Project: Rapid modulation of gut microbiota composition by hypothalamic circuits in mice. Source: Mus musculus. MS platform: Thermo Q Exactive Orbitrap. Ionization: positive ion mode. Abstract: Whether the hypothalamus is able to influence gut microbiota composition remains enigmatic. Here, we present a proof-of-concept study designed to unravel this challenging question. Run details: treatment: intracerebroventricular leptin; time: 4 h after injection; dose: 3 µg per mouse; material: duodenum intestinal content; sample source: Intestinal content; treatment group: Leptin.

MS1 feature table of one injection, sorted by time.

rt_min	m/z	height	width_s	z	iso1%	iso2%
2.56	74.0964	9.0e5	124	-	-	-
2.56	529.2939	7.6e5	16	1	31	-
2.56	524.3436	6.1e5	13	-	-	-
2.56	484.3127	3.2e5	16	-	-	-
2.56	272.1601	3.1e5	16	-	-	-
2.56	147.0763	2.9e5	13	-	-	-
2.56	223.1690	1.2e5	16	-	-	-
2.56	626.3882	8.3e4	23	-	-	-
2.56	202.1073	6.5e4	43	-	-	-
2.56	235.0744	5.3e4	26	-	-	-
2.56	348.1839	5.3e4	20	-	-	-
2.56	133.0760	4.9e4	49	-	-	-
2.56	235.1690	4.3e4	16	-	-	-
2.56	246.0971	4.0e4	29	-	-	-
2.56	446.2383	3.7e4	16	-	-	-
2.62	132.1018	1.4e6	65	-	-	-
2.62	498.3273	1.1e6	16	1	26	-
2.62	403.2182	1.1e6	13	1	18	-
2.62	371.2283	4.5e5	26	1	20	-
2.62	321.1110	3.6e5	13	-	-	-
2.62	505.2325	3.1e5	13	-	-	-
2.62	788.5428	2.9e5	16	1	49	-
2.62	303.1546	2.2e5	16	-	-	-
2.62	769.4809	2.1e5	13	-	-	-
2.62	375.1689	1.9e5	20	-	-	-
2.62	226.1435	1.8e5	16	-	-	-
2.62	790.5581	1.7e5	16	1	39	22
2.62	431.2494	1.6e5	23	-	-	-
2.62	443.2860	8.3e4	16	-	-	-
2.62	315.1368	8.0e4	26	-	-	-
2.62	607.2574	7.4e4	20	-	-	-
2.62	348.1472	7.0e4	16	-	-	-
2.62	512.2681	6.7e4	13	-	-	-
2.62	284.1601	6.5e4	16	-	-	-
2.62	417.1796	6.3e4	16	-	-	-
2.62	146.0270	6.0e4	62	-	-	-
2.62	337.2725	5.1e4	23	-	-	-
2.62	318.1655	4.9e4	36	-	-	-
2.62	548.3246	4.7e4	16	-	-	-
2.62	528.2815	4.2e4	36	-	-	-
2.62	140.0818	3.9e4	69	-	-	-
2.62	89.0708	3.8e4	46	-	-	-
2.62	642.4199	3.7e4	16	-	-	-
2.62	110.0600	2.9e4	36	-	-	-
2.67	512.3075	9.5e5	13	-	-	-
2.67	118.0684	9.0e5	13	1	7	-
2.67	189.0868	4.9e5	13	-	-	-
2.67	276.1010	2.9e5	13	-	-	-
2.67	411.2598	2.8e5	16	-	-	-
2.67	666.3840	2.3e5	13	1	30	-
2.67	292.1209	2.2e5	10	-	-	-
2.67	300.1914	1.9e5	23	-	-	-
2.67	429.2341	1.4e5	23	-	-	-
2.67	389.1848	1.3e5	13	-	-	-
2.67	114.0549	1.2e5	16	-	-	-
2.67	173.0848	1.2e5	23	-	-	-
2.67	207.0571	1.1e5	13	-	-	-
2.67	263.0845	1.0e5	13	-	-	-
2.67	385.2076	8.2e4	13	-	-	-
2.67	425.2755	8.0e4	23	-	-	-
2.67	344.1810	7.9e4	20	-	-	-
2.67	534.3089	6.6e4	16	-	-	-
2.67	276.1260	6.6e4	23	-	-	-
2.67	501.2896	5.9e4	16	-	-	-
2.67	234.1332	5.8e4	13	-	-	-
2.67	142.0863	4.4e4	32	-	-	-
2.67	134.0811	3.0e4	29	-	-	-
2.73	510.3283	9.3e5	29	1	31	4
2.73	130.0498	5.4e5	10	-	-	-
2.73	513.2980	2.6e5	23	1	38	-
2.73	152.0540	2.2e5	13	-	-	-
2.73	367.1527	2.0e5	13	-	-	-
2.73	438.2695	1.8e5	13	-	-	-
2.73	700.3691	1.5e5	13	-	-	-
2.73	132.0477	1.4e5	13	-	-	-
2.73	282.0825	1.4e5	20	-	-	-
2.73	430.2946	1.2e5	10	-	-	-
2.73	628.4047	1.2e5	13	1	40	-
2.73	397.2439	1.1e5	23	-	-	-
2.73	294.0823	1.0e5	13	-	-	-
2.73	532.2939	6.7e4	13	-	-	-
2.73	205.0640	6.5e4	23	-	-	-
2.73	360.1756	6.1e4	13	-	-	-
2.73	494.3106	5.2e4	13	-	-	-
2.73	145.1083	3.2e4	85	-	-	-
2.78	416.2133	8.1e5	13	1	18	-
2.78	433.2402	3.1e5	13	-	-	-
2.78	316.1864	1.8e5	19	-	-	-
2.78	388.2071	1.4e5	23	-	-	-
2.78	447.2594	1.2e5	10	-	-	-
2.78	346.1965	1.1e5	39	-	-	-
2.78	245.0951	9.9e4	16	-	-	-
2.78	171.0761	6.6e4	29	-	-	-
2.78	166.0499	6.3e4	16	-	-	-
2.78	335.2113	5.1e4	19	-	-	-
2.78	608.3839	3.3e4	20	-	-	-
2.83	184.0603	8.1e5	19	1	10	-
2.83	659.3389	6.2e5	13	-	-	-
2.83	294.2059	4.5e5	13	-	-	-
2.83	203.0847	1.9e5	19	-	-	-
2.83	201.1233	1.8e5	16	-	-	-
2.83	350.1706	1.4e5	13	-	-	-
2.83	175.1073	1.0e5	13	-	-	-
2.83	462.2328	7.6e4	19	-	-	-
2.83	415.2180	5.8e4	19	-	-	-
2.83	577.2649	5.7e4	13	-	-	-
2.83	70.0652	5.3e4	82	-	-	-
2.83	203.1389	4.2e4	49	-	-	-
2.83	189.0802	3.3e4	36	-	-	-
2.89	163.0578	1.6e6	10	-	-	-
2.89	661.3549	8.6e5	16	1	38	-
2.89	290.1164	6.8e5	13	-	-	-
2.89	116.0528	6.7e5	13	-	-	-
2.89	114.0371	6.1e5	10	-	-	-
2.89	83.0802	2.5e5	29	-	-	-
2.89	167.0646	1.6e5	13	-	-	-
2.89	403.2000	1.5e5	16	-	-	-
2.89	378.1669	7.0e4	16	-	-	-
2.89	199.1076	6.7e4	13	-	-	-
2.89	722.4427	6.2e4	13	-	-	-
2.89	560.3064	5.8e4	13	-	-	-
2.89	380.1919	5.7e4	19	-	-	-
2.89	212.0915	4.2e4	16	-	-	-
2.89	136.1121	4.0e4	59	-	-	-
2.89	112.0869	3.6e4	49	-	-	-
2.94	100.0756	1.3e6	19	-	-	-
2.94	675.3336	5.9e5	16	1	40	-
2.94	84.0573	5.7e5	16	-	-	-
2.94	163.0556	5.6e5	16	-	-	-
2.94	165.0619	5.2e5	13	-	-	-
2.94	428.2497	4.6e5	19	1	16	-
2.94	122.0269	4.1e5	13	-	-	-
2.94	327.1004	4.1e5	26	1	12	-
2.94	162.0015	3.5e5	13	-	-	-
2.94	67.0418	3.3e5	199	-	-	-
2.94	203.1025	2.9e5	16	-	-	-
2.94	347.1380	1.9e5	13	-	-	-
2.94	229.1180	1.8e5	19	-	-	-
2.94	371.1916	1.8e5	13	-	-	-
2.94	148.0417	1.6e5	16	-	-	-
2.94	528.3165	1.0e5	13	-	-	-
2.94	122.0600	9.0e4	16	-	-	-
2.94	583.3437	7.5e4	13	-	-	-
2.94	429.2697	7.1e4	13	-	-	-
2.94	139.0866	5.0e4	62	-	-	-
2.94	75.0998	5.0e4	85	-	-	-
2.94	107.0603	4.4e4	85	-	-	-
2.94	124.0869	4.3e4	82	-	-	-
2.94	208.0968	4.1e4	49	-	-	-
2.94	226.1184	3.7e4	23	-	-	-
2.94	111.0917	3.4e4	49	-	-	-
3.00	210.1486	5.3e5	13	-	-	-
3.00	233.1129	4.4e5	13	-	-	-
3.00	343.1969	3.3e5	23	-	-	-
3.00	215.1025	2.7e5	13	-	-	-
3.00	272.1601	2.7e5	13	-	-	-
3.00	120.0654	2.3e5	19	-	-	-
3.00	375.1292	1.7e5	26	-	-	-
3.00	360.2123	9.5e4	16	-	-	-
3.00	108.0808	8.5e4	32	-	-	-
3.00	448.2175	7.5e4	19	-	-	-
3.00	519.3362	7.0e4	16	-	-	-
3.00	159.1240	4.3e4	85	-	-	-
3.05	102.0913	6.2e5	16	-	-	-
3.05	627.3690	2.4e5	23	1	38	-
3.05	385.2440	1.5e5	10	-	-	-
3.05	82.0526	7.8e4	275	-	-	-
3.05	106.0524	7.5e4	72	-	-	-
3.05	513.3350	5.5e4	32	-	-	-
3.05	458.2600	5.4e4	23	-	-	-
3.10	83.0630	8.3e5	23	-	-	-
3.10	71.0604	4.6e4	205	-	-	-
3.16	134.0955	1.3e6	10	-	-	-
3.16	318.3152	9.2e5	10	-	-	-
3.16	290.2841	8.6e5	13	-	-	-
3.16	135.1029	4.5e5	13	-	-	-
3.16	60.0446	3.6e5	16	-	-	-
3.16	110.0200	2.7e5	13	-	-	-
3.16	376.3205	1.6e5	297	-	-	-
3.16	80.0368	7.8e4	42	-	-	-
3.16	222.1485	5.3e4	55	-	-	-
3.21	514.2830	1.1e6	26	1	27	-
3.21	496.2717	8.1e5	26	1	32	-
3.21	497.3121	1.6e5	29	-	-	-
3.21	101.0709	1.2e5	62	-	-	-
3.21	157.0970	7.1e4	45	-	-	-
3.21	209.0915	4.6e4	16	-	-	-
3.21	135.0790	3.4e4	97	-	-	-
3.26	130.0862	9.2e5	19	-	-	-
3.26	303.1698	8.5e5	13	1	19	-
3.26	371.2282	3.4e5	23	-	-	-
3.26	375.1868	2.7e5	16	-	-	-
3.26	206.1174	1.3e5	19	-	-	-
3.26	212.1391	5.2e4	29	-	-	-
3.32	61.0275	9.7e5	10	-	-	-
3.32	122.0690	7.3e5	13	-	-	-
3.32	61.0269	5.5e5	19	-	-	-
3.32	72.0808	4.5e5	29	-	-	-
3.32	240.0685	3.1e5	13	-	-	-
3.32	560.3361	2.6e5	13	-	-	-
3.32	194.1175	2.3e5	19	-	-	-
3.32	304.1496	2.2e5	10	-	-	-
3.32	698.3533	2.1e5	29	1	30	-
3.32	152.0705	1.7e5	13	-	-	-
3.32	318.2789	1.5e5	10	-	-	-
3.32	228.1956	9.5e4	45	-	-	-
3.32	144.1018	5.6e4	72	-	-	-
3.32	78.0661	5.2e4	13	-	-	-
3.32	201.9906	4.1e4	13	-	-	-
3.32	502.4977	3.2e4	65	-	-	-
3.32	111.0916	3.0e4	72	-	-	-
3.37	515.3145	9.0e5	16	1	32	-
3.37	298.3463	2.4e5	13	-	-	-
3.37	714.5062	2.3e5	29	1	48	-
3.37	438.3571	1.7e5	13	-	-	-
3.37	480.2774	1.7e5	23	-	-	-
3.37	463.2216	1.4e5	13	-	-	-
3.37	201.0869	1.4e5	10	-	-	-
3.37	435.1902	1.1e5	13	-	-	-
3.37	766.5363	7.1e4	16	-	-	-
3.37	130.0611	6.7e4	36	-	-	-
3.37	163.0578	6.7e4	16	-	-	-
3.37	159.1239	5.9e4	46	-	-	-
3.37	227.1023	5.6e4	29	-	-	-
3.43	170.1174	1.4e6	20	1	9	-
3.43	224.0834	1.0e6	10	-	-	-
3.43	100.0756	9.9e5	16	-	-	-
3.43	320.1271	4.7e5	13	-	-	-
3.43	357.2127	4.2e5	16	-	-	-
3.43	118.0684	3.6e5	13	-	-	-
3.43	742.5372	2.0e5	29	1	41	-
3.43	168.0654	1.7e5	39	-	-	-
3.43	207.0571	1.3e5	13	-	-	-
3.43	408.3102	1.1e5	20	-	-	-
3.43	553.3334	8.6e4	13	-	-	-
3.43	410.3261	8.1e4	13	-	-	-
3.43	141.1134	7.3e4	39	-	-	-
3.43	75.0998	5.1e4	157	-	-	-
3.43	128.0818	3.4e4	68	-	-	-
3.48	151.0614	1.3e6	147	1	8	-
3.48	486.2331	5.3e5	13	1	25	-
3.48	283.1033	5.3e5	13	-	-	-
3.48	240.0356	4.1e5	20	-	-	-
3.48	190.0709	3.7e5	13	-	-	-
3.48	210.1487	2.8e5	13	-	-	-
3.48	130.0498	2.0e5	20	-	-	-
3.48	397.2441	1.6e5	26	-	-	-
3.48	382.2947	1.4e5	13	-	-	-
3.48	428.3518	1.2e5	13	-	-	-
3.48	176.0375	1.1e5	20	-	-	-
3.48	113.0708	8.8e4	26	-	-	-
3.48	361.1533	5.5e4	13	-	-	-
3.48	357.1762	4.7e4	16	-	-	-
3.48	348.3255	3.4e4	13	-	-	-
3.48	112.0757	3.0e4	62	-	-	-
3.53	368.3518	7.4e5	13	1	23	-
3.53	370.3675	4.9e5	13	-	-	-
3.53	104.0528	4.6e5	16	-	-	-
3.53	72.0808	3.1e5	16	-	-	-
3.53	148.0603	2.2e5	16	-	-	-
3.53	256.2996	1.8e5	13	-	-	-
3.53	395.1665	1.8e5	16	-	-	-
3.53	643.3653	1.7e5	13	-	-	-
3.53	272.1236	1.6e5	16	-	-	-
3.53	364.1862	1.5e5	13	-	-	-
3.53	126.0661	1.1e5	16	-	-	-
3.53	431.2496	1.1e5	13	-	-	-
3.53	302.1706	1.0e5	23	-	-	-
3.53	81.0422	9.7e4	29	-	-	-
3.53	257.1493	9.2e4	23	-	-	-
3.53	499.2893	8.7e4	23	-	-	-
3.53	575.2848	6.7e4	13	-	-	-
3.53	240.1590	6.5e4	16	-	-	-
3.53	134.0269	5.4e4	13	-	-	-
3.53	176.1134	3.1e4	59	-	-	-
3.59	366.3362	7.6e5	13	-	-	-
3.59	84.0574	6.0e5	16	-	-	-
3.59	320.2944	2.4e5	13	-	-	-
3.59	413.2390	2.1e5	20	1	13	-
3.59	91.0535	9.3e4	16	-	-	-
3.59	162.0946	2.8e4	16	-	-	-
3.64	353.0830	8.7e5	16	1	12	9
3.64	180.1382	6.3e5	16	1	10	-
3.64	690.5062	4.5e5	33	1	36	10
3.64	140.0705	4.5e5	13	-	-	-
3.64	454.2656	4.2e5	16	1	25	-
3.64	718.5376	3.7e5	42	1	50	13
3.64	240.1227	3.1e5	13	-	-	-
3.64	358.3310	2.8e5	16	1	22	-
3.64	529.2938	2.5e5	39	1	34	-
3.64	343.1971	2.5e5	13	-	-	-
3.64	367.2377	2.1e5	10	1	22	-
3.64	399.2234	1.9e5	16	-	-	-
3.64	393.1513	1.9e5	16	-	-	-
3.64	256.2631	1.8e5	13	-	-	-
3.64	486.2919	1.4e5	33	1	25	-
3.64	103.9551	1.1e5	36	-	-	-
3.64	716.5212	1.1e5	29	-	-	-
3.64	272.1125	1.0e5	13	-	-	-
3.64	331.1607	8.1e4	16	-	-	-
3.64	373.2076	7.2e4	20	-	-	-
3.64	488.2166	5.9e4	13	-	-	-
3.64	95.0632	4.2e4	33	-	-	-
3.64	306.2786	3.4e4	49	-	-	-
3.64	377.3236	3.3e4	72	-	-	-
3.64	175.1076	3.2e4	26	-	-	-
3.64	513.3016	3.0e4	23	-	-	-
3.64	116.1070	3.0e4	65	-	-	-
3.64	522.2857	3.0e4	49	-	-	-
3.70	234.0792	3.7e5	16	-	-	-
3.70	257.1128	3.4e5	13	-	-	-
3.70	647.3389	3.1e5	20	1	42	-
3.70	115.0502	2.8e5	13	-	-	-
3.70	131.0161	1.7e5	16	-	-	-
3.70	476.2170	1.5e5	13	-	-	-
3.70	240.1955	1.2e5	10	-	-	-
3.70	149.0421	9.4e4	13	-	-	-
3.70	512.2676	7.9e4	26	-	-	-
3.70	505.0942	7.4e4	16	-	-	-
3.70	427.2545	7.2e4	33	-	-	-
3.70	286.1394	6.4e4	33	-	-	-
3.70	154.0610	5.8e4	39	-	-	-
3.70	514.3224	5.0e4	16	-	-	-
3.70	504.2068	4.2e4	13	-	-	-
3.70	105.9534	4.0e4	52	-	-	-
3.70	219.0797	3.5e4	59	-	-	-
3.75	152.0497	1.3e6	20	-	-	-
3.75	414.3725	1.3e6	13	1	29	-
3.75	428.3883	1.1e6	13	1	34	-
3.75	125.0961	6.1e5	16	1	9	-
3.75	426.3725	3.1e5	16	1	29	-
3.75	154.1225	2.0e5	16	-	-	-
3.75	415.2547	1.6e5	16	-	-	-
3.75	442.3673	1.3e5	23	-	-	-
3.75	387.2232	1.2e5	29	-	-	-
3.75	95.0572	5.1e4	42	-	-	-
3.75	110.0600	3.5e4	36	-	-	-
3.75	180.1017	3.3e4	59	-	-	-
3.75	149.0399	3.3e4	23	-	-	-
3.81	200.2372	1.5e6	13	-	-	-
3.81	306.1114	3.9e5	20	1	15	-
3.81	446.2241	1.7e5	20	1	33	-
3.81	83.0812	1.6e5	23	-	-	-
3.81	498.3244	1.2e5	16	1	34	-
3.81	412.3569	9.7e4	20	-	-	-
3.81	144.1746	8.7e4	26	-	-	-
3.81	682.4130	8.4e4	23	1	36	-
3.81	424.3564	8.2e4	13	-	-	-
3.81	369.2144	6.3e4	20	-	-	-
3.81	503.3014	5.3e4	39	-	-	-
3.81	107.0603	3.6e4	59	-	-	-
3.81	140.1069	3.0e4	46	-	-	-
3.86	430.4040	1.5e6	13	1	34	-
3.86	286.1757	1.3e5	23	-	-	-
3.86	415.2183	9.1e4	23	-	-	-
3.86	402.1978	8.0e4	16	-	-	-
3.86	316.1863	6.1e4	33	-	-	-
3.86	463.2528	4.5e4	13	-	-	-
3.86	456.2811	3.6e4	46	-	-	-
3.92	84.0807	1.3e6	62	-	-	-
3.92	464.2820	8.9e5	55	1	27	3
3.92	482.2931	7.3e5	52	1	34	5
3.92	416.3881	5.4e5	13	1	30	-
3.92	326.2069	4.3e5	13	-	-	-
3.92	442.2656	1.1e5	23	-	-	-
3.92	440.2502	8.9e4	26	-	-	-
3.92	350.1373	7.8e4	16	-	-	-
3.92	407.1920	7.6e4	16	-	-	-
3.92	371.1919	7.0e4	19	-	-	-
3.92	349.2478	6.9e4	13	-	-	-
3.92	196.1331	6.8e4	33	-	-	-
3.92	95.0633	6.1e4	36	-	-	-
3.92	284.1124	6.0e4	13	-	-	-
3.92	183.0763	5.7e4	20	-	-	-
3.92	548.3249	5.6e4	52	-	-	-
3.92	129.3309	5.6e4	42	-	-	-
3.92	534.3276	4.8e4	39	-	-	-
3.92	145.1083	4.6e4	55	-	-	-
3.92	517.2649	4.5e4	19	-	-	-
3.92	316.1497	4.4e4	16	-	-	-
3.92	389.1839	4.2e4	23	-	-	-
3.92	179.1541	4.2e4	13	-	-	-
3.92	81.0642	4.0e4	72	-	-	-
3.92	182.0811	3.7e4	59	-	-	-
3.92	226.1647	3.6e4	62	-	-	-
3.92	442.2290	3.4e4	16	-	-	-
3.92	664.3648	2.8e4	16	-	-	-
3.97	175.1262	1.4e6	13	-	-	-
3.97	587.3394	3.7e4	13	-	-	-
3.97	164.1432	3.3e4	13	-	-	-
3.97	420.3314	3.2e4	46	-	-	-
3.97	521.3942	3.1e4	13	-	-	-
3.97	156.0720	3.0e4	52	-	-	-
4.03	226.1224	9.5e5	10	-	-	-
4.03	155.1541	2.0e5	13	-	-	-
4.03	403.1640	1.7e5	19	-	-	-
4.03	580.2427	1.6e5	23	1	37	-
4.03	517.3702	1.5e5	29	1	28	-
4.03	372.3468	1.3e5	20	-	-	-
4.03	213.1214	9.2e4	10	-	-	-
